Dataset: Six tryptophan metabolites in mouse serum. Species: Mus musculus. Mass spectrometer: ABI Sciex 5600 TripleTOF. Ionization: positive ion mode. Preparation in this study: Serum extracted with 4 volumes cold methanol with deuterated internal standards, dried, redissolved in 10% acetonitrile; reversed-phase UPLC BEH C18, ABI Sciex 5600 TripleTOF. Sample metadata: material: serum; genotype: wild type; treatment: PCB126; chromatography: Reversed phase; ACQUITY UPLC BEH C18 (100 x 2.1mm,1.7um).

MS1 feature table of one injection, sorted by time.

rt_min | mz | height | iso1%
1.51 | 291.9868 | 1.2e3 | -
1.51 | 382.0204 | 1.0e3 | -
1.51 | 329.1939 | 8.6e2 | -
1.51 | 142.9386 | 7.1e2 | -
1.51 | 431.2639 | 6.7e2 | -
1.51 | 361.0039 | 5.2e2 | -
1.55 | 205.9872 | 1.9e3 | -
1.55 | 324.0147 | 1.6e3 | 32
1.55 | 316.9856 | 1.4e3 | -
1.55 | 303.0075 | 4.8e2 | -
1.59 | 331.9518 | 1.2e3 | -
1.59 | 309.0489 | 8.9e2 | -
1.59 | 356.9477 | 6.1e2 | -
1.59 | 135.0025 | 4.7e2 | -
1.63 | 334.9637 | 6.7e2 | -
1.63 | 489.3051 | 5.3e2 | -
1.63 | 427.0197 | 3.7e2 | -
1.63 | 329.1578 | 3.2e2 | -
1.63 | 180.9348 | 3.0e2 | -
1.63 | 210.9769 | 2.5e2 | -
1.67 | 332.9580 | 1.4e3 | -
1.67 | 413.2651 | 2.3e2 | -
1.70 | 140.9865 | 2.7e2 | -
1.70 | 96.9607 | 2.4e2 | -
1.70 | 144.9581 | 2.1e2 | -
1.74 | 343.1707 | 5.2e2 | -
1.74 | 417.2478 | 4.3e2 | -
1.74 | 293.1973 | 3.4e2 | -
1.74 | 156.0769 | 1.6e2 | -
1.78 | 352.0092 | 9.0e2 | -
1.78 | 359.9475 | 4.1e2 | -
1.78 | 201.9561 | 2.9e2 | -
1.78 | 381.9269 | 2.5e2 | -
1.82 | 319.9833 | 1.1e3 | -
1.82 | 380.0037 | 1.0e3 | -
1.82 | 262.9849 | 5.5e2 | -
1.82 | 199.0942 | 3.3e2 | -
1.82 | 364.9794 | 3.1e2 | -
1.82 | 321.0675 | 3.1e2 | -
1.82 | 59.0488 | 2.2e2 | -
1.82 | 349.0615 | 1.9e2 | -
1.86 | 257.2482 | 7.4e2 | -
1.86 | 356.9996 | 7.0e2 | -
1.86 | 388.9481 | 6.2e2 | -
1.86 | 363.9744 | 3.8e2 | -
1.86 | 215.9805 | 3.4e2 | -
1.86 | 360.9529 | 3.3e2 | -
1.86 | 525.3625 | 2.5e2 | -
1.86 | 187.0076 | 2.5e2 | -
1.86 | 304.9305 | 2.3e2 | -
1.86 | 312.9616 | 2.2e2 | -
1.86 | 241.1057 | 1.9e2 | -
1.90 | 217.9509 | 7.0e2 | -
1.90 | 270.9225 | 6.5e2 | -
1.90 | 257.1357 | 6.0e2 | -
1.90 | 285.2793 | 5.5e2 | -
1.90 | 431.9012 | 5.2e2 | -
1.90 | 258.9777 | 3.5e2 | -
1.90 | 218.9586 | 3.4e2 | -
1.90 | 199.9411 | 3.2e2 | -
1.90 | 110.0083 | 3.2e2 | -
1.90 | 145.9654 | 3.1e2 | -
1.90 | 426.8947 | 2.7e2 | -
1.90 | 505.3334 | 2.4e2 | -
1.90 | 200.9485 | 2.3e2 | -
1.90 | 505.9041 | 1.9e2 | -
1.94 | 711.1270 | 1.9e3 | -
1.98 | 538.1281 | 2.0e3 | -
1.98 | 486.1144 | 2.0e3 | -
1.98 | 326.0580 | 1.9e3 | -
1.98 | 409.0849 | 1.2e3 | -
1.98 | 749.0787 | 1.1e3 | -
1.98 | 343.1656 | 1.0e3 | -
1.98 | 657.1238 | 1.0e3 | -
1.98 | 233.1137 | 6.1e2 | -
1.98 | 73.0281 | 6.1e2 | -
1.98 | 385.0725 | 6.0e2 | -
1.98 | 156.9803 | 5.8e2 | -
1.98 | 673.0846 | 5.7e2 | -
1.98 | 311.5445 | 5.2e2 | -
1.98 | 212.0527 | 5.1e2 | -
1.98 | 689.0595 | 5.1e2 | -
1.98 | 319.0666 | 5.1e2 | -
1.98 | 392.0044 | 2.7e2 | -
2.02 | 241.1539 | 2.1e3 | -
2.02 | 189.9562 | 1.7e3 | -
2.02 | 230.1573 | 1.4e3 | -
2.02 | 353.0169 | 1.4e3 | 28
2.02 | 213.9796 | 1.3e3 | -
2.02 | 162.9978 | 1.2e3 | -
2.02 | 394.0180 | 8.9e2 | -
2.02 | 154.0473 | 8.6e2 | -
2.02 | 428.0813 | 7.8e2 | -
2.02 | 113.9631 | 7.0e2 | -
2.02 | 371.2030 | 6.7e2 | -
2.02 | 820.8692 | 6.6e2 | -
2.02 | 227.0892 | 5.4e2 | -
2.02 | 286.1393 | 5.1e2 | -
2.02 | 261.0277 | 5.0e2 | -
2.02 | 225.0838 | 3.5e2 | -
2.02 | 483.3543 | 3.2e2 | -
2.06 | 574.1650 | 2.1e3 | -
2.06 | 251.0641 | 1.9e3 | -
2.06 | 152.0568 | 1.7e3 | -
2.06 | 306.0791 | 1.4e3 | -
2.06 | 380.0398 | 9.9e2 | -
2.06 | 277.0009 | 7.3e2 | -
2.06 | 411.0207 | 4.6e2 | -
2.10 | 217.9871 | 1.0e3 | -
2.10 | 335.1197 | 8.8e2 | -
2.10 | 185.0421 | 4.4e2 | -
2.14 | 127.0365 | 1.2e3 | -
2.14 | 203.9718 | 1.1e3 | -
2.14 | 69.0696 | 9.4e2 | -
2.14 | 204.9796 | 7.5e2 | -
2.14 | 131.6914 | 6.7e2 | -
2.14 | 149.0186 | 6.4e2 | -
2.14 | 542.3982 | 3.8e2 | -
2.14 | 115.0760 | 2.5e2 | -
2.18 | 386.1157 | 8.2e2 | -
2.18 | 302.1337 | 6.2e2 | -
2.18 | 143.9553 | 3.7e2 | -
2.22 | 154.0836 | 1.6e3 | -
2.22 | 155.0822 | 1.4e3 | -
2.22 | 221.0922 | 1.3e3 | -
2.22 | 176.0670 | 1.2e3 | -
2.22 | 128.0701 | 8.9e2 | -
2.22 | 175.0872 | 7.8e2 | -
2.22 | 313.1635 | 7.7e2 | -
2.22 | 373.0999 | 7.6e2 | -
2.22 | 417.2437 | 7.3e2 | -
2.22 | 309.2272 | 6.3e2 | -
2.22 | 467.3203 | 4.7e2 | -
2.22 | 217.0045 | 3.5e2 | -
2.22 | 55.0060 | 3.0e2 | -
2.22 | 164.9211 | 2.3e2 | -
2.22 | 341.0964 | 2.2e2 | -
2.26 | 820.8689 | 4.8e2 | -
2.26 | 114.9704 | 2.1e2 | -
2.30 | 316.1371 | 1.5e3 | -
2.30 | 641.1547 | 1.4e3 | -
2.30 | 367.2698 | 8.5e2 | -
2.30 | 279.1775 | 4.1e2 | -
2.30 | 415.2325 | 3.7e2 | -
2.30 | 401.6183 | 2.6e2 | -
2.30 | 157.9640 | 2.3e2 | -
2.34 | 191.0812 | 2.0e3 | -
2.34 | 469.1082 | 1.3e3 | -
2.34 | 213.0634 | 1.0e3 | -
2.34 | 162.0556 | 6.7e2 | -
2.34 | 278.5734 | 3.1e2 | -
2.34 | 137.9630 | 3.0e2 | -
2.34 | 426.3105 | 2.6e2 | -
2.34 | 258.1376 | 2.4e2 | -
2.34 | 171.9946 | 2.0e2 | -
2.34 | 201.9538 | 1.9e2 | -
2.34 | 503.3188 | 1.7e2 | -
2.38 | 367.1508 | 1.5e3 | -
2.38 | 317.1375 | 5.6e2 | -
2.38 | 189.0073 | 2.6e2 | -
2.38 | 59.0489 | 2.4e2 | -
2.38 | 271.1154 | 2.1e2 | -
2.38 | 155.0025 | 2.0e2 | -
2.38 | 133.9283 | 2.0e2 | -
2.42 | 239.1396 | 1.2e3 | -
2.42 | 246.2066 | 5.6e2 | -
2.42 | 484.1166 | 3.9e2 | -
2.42 | 339.0813 | 2.0e2 | -
2.42 | 410.2823 | 1.7e2 | -
2.42 | 413.1270 | 1.5e2 | -
2.46 | 655.1710 | 1.2e3 | 36
2.46 | 328.0888 | 6.1e2 | -
2.46 | 401.2151 | 4.7e2 | -
2.46 | 484.3538 | 2.8e2 | -
2.46 | 334.0440 | 2.0e2 | -
2.46 | 144.0657 | 1.9e2 | -
2.46 | 499.1162 | 1.8e2 | -
2.46 | 130.0493 | 1.4e2 | -
2.50 | 359.1020 | 1.8e3 | -
2.50 | 173.0783 | 1.5e3 | -
2.50 | 313.1632 | 5.1e2 | -
2.50 | 279.0930 | 4.1e2 | -
2.50 | 332.2132 | 3.7e2 | -
2.50 | 269.1361 | 3.2e2 | -
2.50 | 287.1459 | 3.1e2 | -
2.50 | 87.0435 | 2.6e2 | -
2.50 | 184.9839 | 2.6e2 | -
2.50 | 214.1135 | 2.1e2 | -
2.50 | 448.3003 | 1.9e2 | -
2.50 | 140.9911 | 1.8e2 | -
2.50 | 182.9855 | 1.7e2 | -
2.50 | 332.9596 | 1.5e2 | -
2.50 | 204.0574 | 1.4e2 | -
2.50 | 257.1017 | 1.1e2 | -
2.54 | 201.0730 | 1.3e2 | -
2.62 | 367.1514 | 1.1e3 | -
2.62 | 239.0989 | 4.2e2 | -
2.62 | 101.0594 | 2.1e2 | -
2.62 | 272.1552 | 1.6e2 | -
2.62 | 172.9563 | 1.5e2 | -
2.62 | 213.0743 | 1.2e2 | -
2.62 | 641.4471 | 1.2e2 | -
2.62 | 56.9417 | 1.1e2 | -
2.62 | 148.9323 | 1.1e2 | -
2.62 | 374.1010 | 8.6e1 | -
2.65 | 337.2227 | 3.9e2 | -
2.65 | 512.3492 | 3.1e2 | -
2.65 | 541.3959 | 3.1e2 | -
2.65 | 583.4056 | 2.7e2 | -
2.65 | 547.3458 | 2.4e2 | -
2.65 | 234.9474 | 2.1e2 | -
2.65 | 390.2537 | 2.1e2 | -
2.65 | 126.9667 | 1.9e2 | -
2.65 | 163.0763 | 1.8e2 | -
2.65 | 437.2768 | 1.8e2 | -
2.65 | 341.0898 | 1.7e2 | -
2.65 | 313.9054 | 1.6e2 | -
2.65 | 73.9445 | 1.6e2 | -
2.65 | 490.3069 | 1.5e2 | -
2.65 | 591.3722 | 1.5e2 | -
2.65 | 171.0633 | 1.5e2 | -
2.65 | 303.8844 | 1.3e2 | -
2.65 | 221.1527 | 1.1e2 | -
2.65 | 158.1526 | 1.0e2 | -
2.65 | 82.0139 | 9.3e1 | -
2.65 | 172.9763 | 8.8e1 | -
2.69 | 302.1710 | 7.3e2 | 22
2.69 | 97.9685 | 6.0e2 | -
2.69 | 193.9241 | 4.0e2 | -
2.69 | 495.3172 | 2.8e2 | -
2.69 | 299.1103 | 2.8e2 | -
2.69 | 291.9517 | 2.7e2 | -
2.69 | 145.9298 | 2.6e2 | -
2.69 | 177.9488 | 1.8e2 | -
2.69 | 345.1849 | 1.6e2 | -
2.69 | 473.2718 | 1.5e2 | -
2.69 | 272.8801 | 1.1e2 | -
2.69 | 185.1150 | 1.0e2 | -
2.69 | 108.9613 | 7.0e1 | -
2.69 | 183.9271 | 6.9e1 | -
2.73 | 141.9583 | 2.0e3 | -
2.73 | 209.0921 | 9.9e2 | -
2.73 | 192.0651 | 4.6e2 | -
2.73 | 211.0575 | 2.3e2 | -
2.73 | 136.9232 | 1.8e2 | -
2.73 | 136.0757 | 1.7e2 | -
2.73 | 140.9619 | 8.1e1 | -
2.77 | 374.2243 | 1.9e2 | -
2.77 | 111.0094 | 9.3e1 | -
2.85 | 364.1014 | 7.6e2 | -
2.85 | 262.1190 | 4.1e2 | -
2.85 | 305.1350 | 3.6e2 | -
2.85 | 342.1187 | 3.5e2 | -
2.85 | 194.1177 | 2.9e2 | -
2.85 | 166.0482 | 2.0e2 | -
2.85 | 236.9402 | 1.9e2 | -
2.85 | 131.9678 | 1.6e2 | -
2.85 | 258.8869 | 1.3e2 | -
2.85 | 556.1378 | 1.2e2 | -
2.85 | 369.1963 | 1.1e2 | -
2.89 | 127.0499 | 1.8e3 | -
2.89 | 429.2473 | 2.8e2 | -
2.89 | 153.0523 | 2.4e2 | -
2.89 | 98.9615 | 2.0e2 | -
2.89 | 56.0496 | 9.7e1 | -
2.93 | 599.4400 | 1.7e2 | -
2.93 | 187.9233 | 1.5e2 | -
2.97 | 107.0492 | 2.0e3 | -
2.97 | 210.0507 | 8.6e2 | -
2.97 | 175.0083 | 3.8e2 | -
2.97 | 91.0539 | 3.5e2 | -
2.97 | 316.1817 | 2.6e2 | -
2.97 | 293.8577 | 1.6e2 | -
2.97 | 347.2459 | 1.0e2 | -
3.01 | 569.3858 | 8.0e2 | 28
3.01 | 335.1266 | 6.8e2 | -
3.01 | 820.8712 | 5.0e2 | -
3.01 | 525.3641 | 4.0e2 | -
3.01 | 655.1661 | 3.8e2 | -
3.01 | 368.2739 | 3.7e2 | -
3.01 | 89.9393 | 3.6e2 | -
3.01 | 279.1821 | 2.8e2 | -
3.01 | 563.3807 | 2.6e2 | -
3.01 | 193.9227 | 2.4e2 | -
3.01 | 310.2278 | 2.3e2 | -
3.01 | 139.9633 | 2.2e2 | -
3.01 | 245.1002 | 2.2e2 | -
3.01 | 313.1441 | 2.0e2 | -
3.01 | 151.0370 | 2.0e2 | -
3.01 | 344.1718 | 1.4e2 | -
3.01 | 239.2375 | 9.4e1 | -
3.05 | 221.0916 | 1.0e3 | -
3.05 | 357.1883 | 5.4e2 | -
3.05 | 163.0779 | 4.6e2 | -
3.05 | 228.0932 | 4.3e2 | -
3.05 | 533.3319 | 3.8e2 | -
3.05 | 182.9607 | 3.7e2 | -
3.05 | 186.9570 | 3.5e2 | -
3.05 | 394.1284 | 3.5e2 | -
3.05 | 128.9503 | 3.5e2 | -
3.05 | 440.2134 | 3.5e2 | -
3.05 | 337.2237 | 3.2e2 | -
3.05 | 61.0078 | 1.9e2 | -
3.05 | 161.0963 | 1.6e2 | -
3.05 | 448.2977 | 1.5e2 | -
3.05 | 123.9653 | 1.0e2 | -
3.09 | 350.1218 | 2.7e2 | -
3.09 | 172.0971 | 2.7e2 | -
3.09 | 212.0899 | 2.1e2 | -
3.09 | 432.2659 | 2.0e2 | -
3.13 | 310.1285 | 1.4e3 | -
3.13 | 366.1677 | 4.6e2 | -
3.13 | 229.0693 | 2.3e2 | -
3.17 | 69.0697 | 1.1e3 | -
3.17 | 329.1138 | 5.2e2 | -
3.17 | 204.0084 | 5.0e2 | -
3.21 | 189.0435 | 1.9e3 | -
3.21 | 173.0661 | 1.6e3 | -
3.21 | 169.0183 | 1.4e3 | -
3.21 | 385.1191 | 1.2e3 | -
3.21 | 381.0808 | 1.1e3 | -
3.21 | 199.0289 | 9.7e2 | -
3.21 | 382.0794 | 3.9e2 | -
3.21 | 56.9645 | 2.1e2 | -
3.21 | 635.1391 | 1.8e2 | -
3.21 | 231.1592 | 1.6e2 | -
3.25 | 302.1661 | 3.5e2 | -
3.25 | 445.2433 | 3.5e2 | -
3.25 | 328.0866 | 3.3e2 | -
3.25 | 200.0351 | 3.2e2 | -
3.25 | 155.0681 | 2.6e2 | -
3.25 | 183.0627 | 2.5e2 | -
3.25 | 258.1402 | 2.2e2 | -
3.25 | 272.1575 | 2.1e2 | -
3.25 | 149.0232 | 1.6e2 | -
3.25 | 379.2314 | 1.6e2 | -
3.29 | 185.0800 | 8.6e2 | -
3.29 | 113.0596 | 5.2e2 | -
3.29 | 227.0893 | 3.8e2 | -
3.29 | 122.0959 | 1.5e2 | -
3.41 | 575.3409 | 3.3e2 | -
3.41 | 213.0743 | 2.7e2 | -
3.41 | 426.3138 | 1.9e2 | -
3.41 | 341.0977 | 1.8e2 | -
3.41 | 239.0890 | 1.8e2 | -
3.45 | 313.9070 | 1.6e2 | -
3.49 | 71.9288 | 2.3e2 | -
3.49 | 374.2253 | 2.1e2 | -
3.49 | 344.1781 | 1.7e2 | -
3.49 | 495.3169 | 1.6e2 | -
3.49 | 561.3317 | 1.4e2 | -
3.49 | 338.2176 | 1.3e2 | -
3.49 | 161.0131 | 1.1e2 | -
3.49 | 98.9618 | 1.0e2 | -
3.49 | 62.0239 | 7.1e1 | -
3.53 | 254.1372 | 1.3e3 | -
3.53 | 195.0630 | 3.3e2 | -
3.53 | 173.0799 | 3.3e2 | -
3.53 | 327.1783 | 3.0e2 | -
3.53 | 293.8548 | 1.8e2 | -
3.53 | 352.2387 | 1.4e2 | -
3.53 | 181.0858 | 1.3e2 | -
3.53 | 187.9223 | 1.3e2 | -
3.53 | 139.9866 | 1.2e2 | -
3.53 | 130.1592 | 1.1e2 | -
3.57 | 335.1252 | 6.5e2 | -
3.57 | 327.0712 | 3.2e2 | -
3.57 | 139.0755 | 2.9e2 | -
3.57 | 332.2147 | 2.9e2 | -
3.57 | 373.1022 | 2.9e2 | -
3.57 | 302.1662 | 2.7e2 | -
3.57 | 245.1001 | 2.5e2 | -
3.57 | 258.8861 | 2.4e2 | -
3.57 | 167.0701 | 2.3e2 | -
3.57 | 69.0108 | 2.2e2 | -
3.57 | 614.1624 | 2.2e2 | -
3.57 | 215.0885 | 2.2e2 | -
3.57 | 177.9503 | 1.8e2 | -
3.57 | 249.1851 | 1.7e2 | -
3.57 | 56.9421 | 1.7e2 | -
3.57 | 468.3253 | 1.7e2 | -
3.57 | 289.2027 | 1.5e2 | -
3.61 | 255.0593 | 6.9e2 | -
3.61 | 101.0596 | 4.9e2 | -
3.61 | 129.0531 | 2.4e2 | -
3.61 | 243.0841 | 2.1e2 | -
3.61 | 272.1552 | 1.7e2 | -
3.61 | 216.1292 | 1.6e2 | -
3.61 | 627.4326 | 1.5e2 | -
3.61 | 172.9563 | 1.3e2 | -
3.61 | 345.1913 | 8.8e1 | -
3.64 | 413.2694 | 5.0e2 | -
3.64 | 154.9670 | 2.2e2 | -
3.64 | 239.2397 | 1.4e2 | -
3.64 | 233.9822 | 1.1e2 | -
3.72 | 221.0922 | 9.2e2 | -
3.72 | 249.0623 | 7.7e2 | -
3.72 | 171.0630 | 4.3e2 | -
3.76 | 409.2804 | 9.9e2 | -
3.76 | 395.2636 | 7.3e2 | -
